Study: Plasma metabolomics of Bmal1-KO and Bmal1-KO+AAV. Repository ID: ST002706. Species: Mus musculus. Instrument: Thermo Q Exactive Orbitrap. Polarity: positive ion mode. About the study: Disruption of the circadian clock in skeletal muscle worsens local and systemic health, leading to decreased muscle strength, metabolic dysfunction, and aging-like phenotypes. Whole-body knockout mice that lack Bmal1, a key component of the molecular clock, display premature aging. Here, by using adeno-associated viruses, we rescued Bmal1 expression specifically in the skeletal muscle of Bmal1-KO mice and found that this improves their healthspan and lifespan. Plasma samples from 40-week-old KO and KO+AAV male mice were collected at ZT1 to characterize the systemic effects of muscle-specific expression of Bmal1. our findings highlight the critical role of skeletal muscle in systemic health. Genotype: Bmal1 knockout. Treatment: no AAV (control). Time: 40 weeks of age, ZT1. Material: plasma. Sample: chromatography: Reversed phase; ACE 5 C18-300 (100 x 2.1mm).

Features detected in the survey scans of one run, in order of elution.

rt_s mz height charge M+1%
64 132.987 2.5e5 - -
64 191.102 2.0e5 - -
64 149.023 2.0e5 - -
64 134.081 1.1e5 - -
64 132.102 8.0e5 1 5
64 157.083 1.6e5 - -
64 171.063 1.3e5 - -
64 170.092 1.0e5 - -
64 192.032 8.5e5 - -
64 215.150 4.5e5 1 7
64 146.081 2.5e5 - -
64 146.027 1.6e5 - -
64 205.118 1.3e5 - -
65 215.164 1.0e5 - -
65 171.100 1.2e5 - -
65 109.065 1.0e5 - -
65 249.155 3.1e5 - -
65 175.511 1.2e5 - -
65 88.023 2.5e5 - -
65 233.956 1.4e5 - -
66 175.071 2.9e5 - -
66 158.044 2.0e5 - -
66 131.014 1.4e5 - -
66 261.180 7.8e5 1 13
66 278.123 3.0e5 1 16
66 229.129 2.7e5 - -
66 109.032 2.7e5 - -
66 247.201 2.3e5 1 10
66 197.053 2.1e5 - -
66 163.060 1.9e5 - -
66 180.086 1.4e5 - -
66 141.127 1.2e5 - -
67 275.171 7.7e5 1 13
67 305.206 2.9e5 - -
67 153.054 1.3e5 - -
67 199.069 1.1e5 - -
67 127.075 1.9e5 - -
67 163.110 1.8e5 - -
67 225.123 6.5e5 1 14
67 221.153 3.6e5 - -
67 166.083 2.9e5 - -
67 129.091 2.5e5 - -
67 151.111 2.0e5 - -
67 183.101 1.2e5 - -
67 146.044 5.4e5 - -
67 85.029 5.2e5 - -
67 128.070 2.1e5 - -
67 255.132 1.1e5 - -
67 265.021 1.0e5 - -
67 98.984 1.0e5 - -
68 189.123 8.6e5 1 10
68 131.106 1.1e5 - -
68 178.992 3.3e5 - -
68 128.034 3.2e5 - -
68 89.024 6.5e5 - -
68 418.155 2.7e5 1 24
68 276.118 1.6e5 - -
68 88.023 3.6e5 - -
68 244.128 3.3e5 - -
68 180.068 2.7e5 - -
68 293.236 1.3e5 - -
68 99.531 3.5e5 - -
68 308.089 1.3e5 - -
69 229.118 4.7e5 - -
69 242.014 1.0e5 - -
69 146.081 5.0e5 - -
69 171.062 5.0e5 - -
69 170.042 3.7e5 - -
69 139.038 1.3e5 - -
69 161.969 1.2e5 - -
69 148.060 7.6e5 - -
69 106.050 2.7e5 - -
69 149.080 2.6e5 - -
69 79.018 6.2e5 - -
69 136.075 1.3e5 - -
69 141.065 9.8e5 1 6
69 226.118 9.2e5 1 11
69 113.060 4.5e5 - -
69 89.060 2.6e5 - -
69 88.039 1.7e5 - -
69 220.068 1.1e5 - -
70 90.526 5.6e5 - -
70 183.068 2.4e5 - -
70 87.081 1.3e5 - -
70 71.050 1.4e5 - -
70 135.080 1.1e5 - -
70 193.154 1.0e5 - -
70 84.081 6.4e5 - -
70 249.108 1.7e5 - -
70 266.159 1.1e5 - -
70 74.097 1.1e5 - -
70 403.174 3.0e5 - -
70 70.013 2.3e5 - -
70 113.024 1.8e5 - -
70 136.021 1.3e5 - -
70 131.929 1.2e5 - -
70 187.109 1.1e5 - -
70 361.164 7.8e5 1 20
70 544.167 4.4e5 - -
70 202.038 1.1e5 - -
